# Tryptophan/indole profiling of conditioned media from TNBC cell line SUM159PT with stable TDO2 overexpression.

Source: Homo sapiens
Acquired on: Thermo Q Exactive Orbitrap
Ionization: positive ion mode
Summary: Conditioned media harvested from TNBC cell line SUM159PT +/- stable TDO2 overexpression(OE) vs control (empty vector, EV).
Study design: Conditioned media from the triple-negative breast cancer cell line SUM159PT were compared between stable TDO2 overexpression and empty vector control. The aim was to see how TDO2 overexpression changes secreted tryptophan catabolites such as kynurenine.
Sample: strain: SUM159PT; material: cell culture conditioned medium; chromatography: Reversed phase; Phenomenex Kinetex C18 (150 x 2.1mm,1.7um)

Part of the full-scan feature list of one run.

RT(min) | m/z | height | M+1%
3.60 | 198.862 | 8.8e3 | -
3.60 | 173.078 | 6.5e3 | -
3.60 | 181.930 | 5.9e3 | -
3.60 | 89.507 | 3.4e3 | -
3.60 | 105.038 | 3.3e3 | -
3.60 | 306.819 | 2.9e3 | -
3.60 | 809.516 | 2.2e3 | -
3.60 | 258.279 | 2.1e3 | -
3.62 | 122.924 | 6.1e3 | -
3.62 | 213.983 | 3.6e3 | -
3.62 | 393.297 | 2.9e3 | -
3.62 | 138.995 | 2.3e3 | -
3.62 | 109.022 | 2.1e3 | -
3.62 | 125.090 | 7.1e3 | -
3.62 | 172.956 | 3.0e3 | -
3.63 | 101.071 | 2.6e5 | -
3.63 | 80.948 | 2.2e5 | -
3.63 | 104.107 | 6.0e4 | -
3.63 | 217.104 | 1.1e4 | -
3.63 | 194.154 | 1.1e4 | 14
3.63 | 86.096 | 6.2e3 | -
3.63 | 142.123 | 2.6e3 | -
3.63 | 224.011 | 2.5e3 | -
3.64 | 103.955 | 8.6e3 | -
3.64 | 130.533 | 5.7e3 | -
3.64 | 240.121 | 3.8e3 | -
3.64 | 240.232 | 3.6e3 | -
3.64 | 87.092 | 2.4e3 | -
3.65 | 81.045 | 8.7e4 | -
3.65 | 99.055 | 3.0e4 | -
3.65 | 140.082 | 2.7e4 | -
3.65 | 100.063 | 2.5e4 | -
3.65 | 71.060 | 7.7e3 | -
3.65 | 179.093 | 7.4e3 | -
3.65 | 110.071 | 4.7e3 | -
3.67 | 89.068 | 9.2e4 | -
3.67 | 74.096 | 1.3e5 | -
3.67 | 107.967 | 4.6e4 | -
3.67 | 138.906 | 1.7e4 | -
3.67 | 196.865 | 7.9e3 | -
3.67 | 256.820 | 5.2e3 | -
3.67 | 340.357 | 2.0e3 | -
3.68 | 90.977 | 1.7e5 | -
3.68 | 308.816 | 2.4e3 | -
3.70 | 80.948 | 2.3e5 | -
3.70 | 82.945 | 7.7e4 | -
3.70 | 206.894 | 2.2e4 | -
3.70 | 123.971 | 2.1e4 | -
3.70 | 165.925 | 2.0e4 | -
3.70 | 208.891 | 1.6e4 | -
3.70 | 150.932 | 1.3e4 | -
3.70 | 140.903 | 1.0e4 | -
3.70 | 274.881 | 9.2e3 | -
3.70 | 223.884 | 8.2e3 | -
3.70 | 316.848 | 7.6e3 | -
3.70 | 276.878 | 6.4e3 | -
3.70 | 206.952 | 6.2e3 | -
3.70 | 231.928 | 5.8e3 | -
3.70 | 190.902 | 5.1e3 | -
3.70 | 132.987 | 4.9e3 | -
3.70 | 222.868 | 4.0e3 | -
3.70 | 291.871 | 4.0e3 | -
3.70 | 225.881 | 3.6e3 | -
3.70 | 334.837 | 3.0e3 | -
3.70 | 264.852 | 2.8e3 | -
3.70 | 190.020 | 2.7e3 | -
3.70 | 181.899 | 2.7e3 | -
3.70 | 332.840 | 2.6e3 | -
3.70 | 250.903 | 2.5e3 | -
3.70 | 184.133 | 2.5e3 | -
3.71 | 226.951 | 4.9e5 | -
3.71 | 102.128 | 4.6e5 | 6
3.71 | 90.977 | 4.6e5 | 1
3.71 | 74.096 | 3.2e5 | 4
3.71 | 158.964 | 3.0e5 | -
3.71 | 216.922 | 1.7e5 | 2
3.71 | 132.003 | 1.4e5 | -
3.71 | 89.068 | 1.4e5 | 4
3.71 | 107.967 | 1.0e5 | -
3.71 | 294.939 | 7.1e4 | -
3.71 | 243.941 | 6.4e4 | -
3.71 | 148.993 | 4.9e4 | -
3.71 | 175.954 | 4.0e4 | -
3.71 | 148.935 | 3.5e4 | -
3.71 | 96.922 | 2.7e4 | -
3.71 | 247.166 | 2.3e4 | -
3.71 | 199.990 | 2.2e4 | -
3.71 | 174.938 | 2.1e4 | -
3.71 | 203.933 | 1.8e4 | -
3.71 | 135.003 | 1.8e4 | -
3.71 | 118.122 | 1.7e4 | -
3.71 | 210.977 | 1.7e4 | -
3.71 | 233.913 | 1.6e4 | -
3.71 | 88.076 | 1.6e4 | -
3.71 | 88.112 | 1.5e4 | -
3.71 | 130.159 | 1.3e4 | -
3.71 | 270.977 | 1.1e4 | -
3.71 | 342.869 | 9.9e3 | -
3.71 | 354.894 | 8.4e3 | -
3.71 | 88.068 | 8.0e3 | -
3.71 | 87.055 | 7.8e3 | -
3.71 | 79.990 | 7.1e3 | -
3.71 | 300.884 | 6.6e3 | -
3.71 | 106.039 | 5.9e3 | -
3.71 | 344.866 | 5.9e3 | -
3.71 | 189.962 | 5.5e3 | -
3.71 | 230.894 | 5.4e3 | -
3.71 | 412.852 | 4.8e3 | -
3.71 | 116.107 | 4.5e3 | -
3.71 | 122.096 | 4.5e3 | -
3.71 | 235.910 | 4.3e3 | -
3.71 | 293.868 | 4.2e3 | -
3.71 | 65.019 | 4.1e3 | -
3.71 | 359.858 | 3.8e3 | -
3.71 | 278.965 | 3.7e3 | -
3.71 | 111.092 | 3.6e3 | -
3.71 | 224.865 | 3.6e3 | -
3.71 | 262.180 | 3.2e3 | -
3.71 | 116.143 | 3.1e3 | -
3.71 | 481.284 | 2.9e3 | -
3.72 | 145.170 | 4.0e5 | -
3.72 | 146.980 | 3.4e5 | -
3.72 | 100.112 | 2.0e5 | -
3.72 | 242.925 | 8.7e4 | -
3.72 | 173.201 | 8.3e4 | -
3.72 | 145.985 | 3.1e4 | -
3.72 | 128.143 | 3.0e4 | -
3.72 | 171.185 | 2.1e4 | -
3.72 | 153.138 | 1.4e4 | -
3.72 | 117.138 | 9.2e4 | -
3.72 | 93.602 | 5.0e4 | -
3.72 | 72.081 | 1.9e4 | -
3.73 | 68.993 | 2.1e5 | -
3.73 | 209.945 | 1.2e5 | -
3.73 | 314.942 | 9.7e4 | -
3.73 | 169.046 | 5.7e4 | -
3.74 | 97.968 | 3.0e5 | -
3.74 | 296.965 | 1.1e5 | -
3.74 | 114.558 | 5.6e5 | -
3.74 | 182.022 | 5.2e5 | -
3.74 | 332.910 | 2.9e5 | 32
3.74 | 331.913 | 2.6e5 | -
3.74 | 139.997 | 2.5e5 | -
3.74 | 166.999 | 2.0e5 | -
3.74 | 289.888 | 2.0e5 | -
3.74 | 184.013 | 1.9e5 | -
3.74 | 192.061 | 1.5e5 | -
3.74 | 139.983 | 1.4e5 | -
3.74 | 173.067 | 1.1e5 | -
3.74 | 244.997 | 7.3e4 | -
3.75 | 215.983 | 4.5e5 | -
3.75 | 94.545 | 4.5e5 | -
3.75 | 185.989 | 3.5e5 | -
3.75 | 219.032 | 2.6e5 | -
3.75 | 184.017 | 2.4e5 | -
3.75 | 131.539 | 2.4e5 | -
3.75 | 130.035 | 1.8e5 | -
3.75 | 134.032 | 1.8e5 | -
3.75 | 96.960 | 1.6e5 | -
3.75 | 230.005 | 1.6e5 | -
3.75 | 286.891 | 1.5e5 | -
3.75 | 152.047 | 1.4e5 | -
3.75 | 162.993 | 1.4e5 | -
3.75 | 138.541 | 1.2e5 | -
3.75 | 115.557 | 1.2e5 | -
3.75 | 153.033 | 1.1e5 | -
3.75 | 92.006 | 1.1e5 | -
3.75 | 187.984 | 1.1e5 | -
3.75 | 288.891 | 8.7e4 | -
3.75 | 787.602 | 7.5e4 | -
3.75 | 290.886 | 7.3e4 | -
3.75 | 165.067 | 7.2e4 | -
3.75 | 291.884 | 7.1e4 | -
3.75 | 95.047 | 6.3e4 | -
3.75 | 407.823 | 6.3e4 | -
3.75 | 133.029 | 5.6e4 | -
3.75 | 132.032 | 4.7e5 | -
3.75 | 131.032 | 1.2e5 | -
3.76 | 102.509 | 4.8e5 | -
3.76 | 100.956 | 2.8e5 | -
3.77 | 192.976 | 5.9e5 | -
3.77 | 213.011 | 5.5e5 | -
3.77 | 312.942 | 5.1e5 | -
3.77 | 185.007 | 4.6e5 | -
3.77 | 73.532 | 4.5e5 | -
3.77 | 125.529 | 4.5e5 | -
3.77 | 443.718 | 4.3e5 | -
3.77 | 174.999 | 4.2e5 | -
3.77 | 145.980 | 3.8e5 | -
3.77 | 215.008 | 3.4e5 | -
3.77 | 204.020 | 3.3e5 | -
3.77 | 104.507 | 3.1e5 | -
3.77 | 143.959 | 2.9e5 | -
3.77 | 173.981 | 2.8e5 | -
3.77 | 227.015 | 2.7e5 | -
3.77 | 92.503 | 2.6e5 | -
3.77 | 336.909 | 2.5e5 | -
3.77 | 191.014 | 2.5e5 | -
3.77 | 444.722 | 2.4e5 | -
3.77 | 271.916 | 2.2e5 | -
3.77 | 164.981 | 2.1e5 | -
3.77 | 227.009 | 2.1e5 | -
3.77 | 124.543 | 1.9e5 | -
3.77 | 219.976 | 1.8e5 | -
3.77 | 175.980 | 1.8e5 | -
3.77 | 70.991 | 1.5e5 | -
3.77 | 210.016 | 1.5e5 | -
3.77 | 202.509 | 1.5e5 | -
3.77 | 338.906 | 1.4e5 | -
3.77 | 223.014 | 1.3e5 | -
3.77 | 761.588 | 1.3e5 | -
3.77 | 735.572 | 1.2e5 | -
3.77 | 142.960 | 1.2e5 | -
3.77 | 184.009 | 1.0e5 | -
3.77 | 95.545 | 9.5e4 | -
3.77 | 176.492 | 8.5e4 | -
3.77 | 175.492 | 5.9e5 | -
3.77 | 90.007 | 5.9e5 | -
3.77 | 104.030 | 5.6e5 | -
3.77 | 94.546 | 4.7e5 | -
3.77 | 100.011 | 4.7e5 | -
3.77 | 129.536 | 4.5e5 | -
3.77 | 91.006 | 4.4e5 | -
3.77 | 134.530 | 4.3e5 | -
3.77 | 161.494 | 4.2e5 | -
3.77 | 188.978 | 4.0e5 | -
3.77 | 103.507 | 4.0e5 | -
3.77 | 94.502 | 3.9e5 | -
3.77 | 119.523 | 3.7e5 | -
3.77 | 102.532 | 3.6e5 | -
3.77 | 193.503 | 3.6e5 | -
3.77 | 114.519 | 3.2e5 | -
3.77 | 118.028 | 3.0e5 | -
3.77 | 90.005 | 2.9e5 | -
3.77 | 91.008 | 2.8e5 | -
3.77 | 142.991 | 2.7e5 | -
3.77 | 95.502 | 2.7e5 | -
3.77 | 242.021 | 2.5e5 | -
3.77 | 117.024 | 2.3e5 | -
3.77 | 166.486 | 1.8e5 | -
3.77 | 201.991 | 1.8e5 | -
3.77 | 82.022 | 1.8e5 | -
3.77 | 67.996 | 1.7e5 | -
3.77 | 103.032 | 1.6e5 | -
3.77 | 189.489 | 1.4e5 | -
3.77 | 143.011 | 1.4e5 | -
3.77 | 207.501 | 1.3e5 | -
3.77 | 100.112 | 1.2e5 | -
3.77 | 152.489 | 1.1e5 | -
3.77 | 113.515 | 9.9e4 | -
3.77 | 132.055 | 8.9e4 | -
3.78 | 320.885 | 3.8e5 | -
3.78 | 113.518 | 3.4e5 | -
3.78 | 131.021 | 2.5e5 | -
3.78 | 277.859 | 1.4e5 | -
3.78 | 455.718 | 6.2e5 | 32
3.78 | 96.961 | 6.2e5 | -
3.78 | 157.006 | 6.2e5 | -
3.78 | 161.995 | 6.1e5 | -
3.78 | 168.998 | 6.0e5 | -
3.78 | 122.964 | 5.9e5 | -
3.78 | 119.014 | 5.9e5 | -
3.78 | 326.919 | 5.8e5 | -
3.78 | 420.763 | 5.8e5 | 50
3.78 | 135.992 | 5.3e5 | -
3.78 | 160.983 | 5.1e5 | -
3.78 | 174.957 | 5.0e5 | -
3.78 | 211.010 | 4.9e5 | -
3.78 | 133.993 | 4.9e5 | -
3.78 | 162.984 | 4.9e5 | -
3.78 | 194.975 | 4.8e5 | -
3.78 | 142.983 | 4.8e5 | -
3.78 | 192.022 | 4.6e5 | -
3.78 | 237.019 | 4.5e5 | -
3.78 | 114.964 | 4.3e5 | -
3.78 | 327.918 | 4.3e5 | -
3.78 | 170.961 | 4.2e5 | -
3.78 | 222.016 | 4.2e5 | -
3.78 | 72.937 | 4.2e5 | -
3.78 | 760.584 | 3.7e5 | -
3.78 | 129.959 | 3.6e5 | -
3.78 | 734.568 | 3.4e5 | -
3.78 | 137.037 | 3.3e5 | -
3.78 | 150.988 | 3.3e5 | -
3.78 | 127.967 | 3.3e5 | -
3.78 | 224.988 | 3.2e5 | -
3.78 | 166.004 | 3.1e5 | -
3.78 | 313.928 | 2.9e5 | -
3.78 | 169.006 | 2.6e5 | -
3.78 | 444.220 | 2.5e5 | -
3.78 | 786.600 | 2.5e5 | -
3.78 | 431.719 | 2.4e5 | -
3.78 | 832.511 | 2.3e5 | -
3.78 | 182.011 | 2.3e5 | -
3.78 | 196.993 | 2.3e5 | -
3.78 | 217.007 | 2.2e5 | -
3.78 | 129.524 | 2.1e5 | -
3.78 | 247.943 | 2.1e5 | -
3.78 | 221.993 | 2.1e5 | -
3.78 | 856.510 | 2.1e5 | -
3.78 | 212.985 | 2.0e5 | -
3.78 | 125.972 | 2.0e5 | -
3.78 | 178.026 | 1.9e5 | -
3.78 | 140.961 | 1.9e5 | -
3.78 | 354.931 | 1.9e5 | -
3.78 | 95.060 | 1.8e5 | -
3.78 | 151.996 | 1.8e5 | -
3.78 | 95.973 | 1.8e5 | -
3.78 | 126.955 | 1.8e5 | -
3.78 | 322.883 | 1.7e5 | -
3.78 | 164.991 | 1.7e5 | -
3.78 | 89.003 | 1.6e5 | -
3.78 | 206.013 | 1.6e5 | -
3.78 | 173.956 | 1.6e5 | -
3.78 | 145.954 | 1.5e5 | -
3.78 | 341.923 | 1.5e5 | -
3.78 | 159.986 | 1.4e5 | -
3.78 | 285.893 | 1.4e5 | -
3.78 | 229.011 | 1.4e5 | -
3.78 | 316.891 | 1.1e5 | -
3.78 | 92.005 | 9.1e4 | -
3.79 | 99.012 | 5.2e5 | -
3.79 | 195.020 | 4.9e5 | -
3.79 | 117.959 | 4.5e5 | -
3.79 | 99.010 | 3.2e5 | -
3.79 | 124.087 | 2.7e5 | -
3.79 | 69.994 | 2.6e5 | -
3.79 | 159.969 | 1.8e5 | -
3.79 | 171.959 | 1.7e5 | -
3.79 | 154.485 | 1.5e5 | -
3.79 | 89.011 | 1.4e5 | -
3.79 | 299.912 | 1.3e5 | -
3.79 | 275.938 | 1.1e5 | -
3.79 | 96.011 | 8.3e4 | -
3.79 | 308.857 | 2.0e5 | -
3.79 | 121.023 | 1.6e5 | -
3.80 | 183.985 | 3.1e5 | -
3.80 | 87.509 | 1.1e5 | -
3.80 | 69.494 | 1.0e5 | -
3.81 | 110.026 | 5.7e5 | -
3.81 | 111.016 | 4.2e5 | -
3.81 | 110.013 | 4.0e5 | -
3.81 | 211.987 | 3.9e5 | -
3.81 | 243.002 | 3.2e5 | -
3.81 | 72.937 | 3.0e5 | -
3.81 | 214.986 | 2.7e5 | -
3.81 | 112.014 | 1.7e5 | -
3.81 | 107.517 | 1.7e5 | -
3.81 | 105.520 | 1.5e5 | -
3.81 | 132.003 | 1.4e5 | -
3.81 | 117.529 | 1.4e5 | -
3.81 | 108.523 | 1.2e5 | -
3.81 | 102.030 | 1.1e5 | -
3.81 | 141.951 | 9.2e4 | -
3.81 | 184.989 | 8.8e4 | -
3.81 | 152.047 | 8.3e4 | -
3.81 | 194.004 | 6.4e4 | -
3.82 | 120.025 | 3.1e5 | -
3.82 | 203.971 | 2.8e5 | -
3.82 | 115.516 | 1.4e5 | -
3.82 | 244.997 | 1.3e5 | -
3.82 | 113.020 | 1.0e5 | -
3.82 | 108.525 | 8.4e4 | -
3.82 | 111.023 | 5.0e5 | -
3.82 | 133.033 | 5.0e5 | -
3.82 | 176.952 | 2.2e5 | -
3.82 | 184.003 | 1.4e5 | -
3.82 | 188.511 | 1.2e5 | -
3.82 | 87.004 | 1.1e5 | -
3.82 | 82.065 | 1.0e5 | -
3.82 | 209.025 | 8.3e4 | -
3.82 | 82.014 | 8.3e4 | -
3.82 | 116.030 | 8.2e4 | -
3.83 | 101.071 | 5.5e5 | -
3.83 | 102.128 | 5.2e5 | -
3.83 | 100.510 | 5.1e5 | -
3.83 | 94.545 | 4.7e5 | -
3.83 | 123.049 | 4.2e5 | -
3.83 | 72.937 | 3.4e5 | -
3.83 | 154.999 | 3.0e5 | -
3.83 | 131.929 | 2.8e5 | -
3.83 | 80.049 | 2.4e5 | -
3.83 | 173.960 | 2.4e5 | -
3.83 | 81.045 | 2.3e5 | -
3.83 | 234.956 | 2.3e5 | -
3.83 | 142.983 | 2.1e5 | -
3.83 | 106.050 | 2.0e5 | -
3.83 | 131.023 | 1.9e5 | -
3.83 | 89.002 | 1.9e5 | -
3.83 | 303.883 | 1.9e5 | -
3.83 | 159.982 | 1.8e5 | -
3.83 | 125.964 | 1.6e5 | -
3.83 | 179.990 | 1.6e5 | -
3.83 | 110.116 | 1.5e5 | -
3.83 | 102.066 | 1.3e5 | -
3.83 | 221.977 | 1.3e5 | -
3.83 | 96.515 | 1.3e5 | -
3.83 | 138.495 | 1.2e5 | -
3.83 | 178.949 | 1.2e5 | -
3.83 | 89.002 | 1.2e5 | -
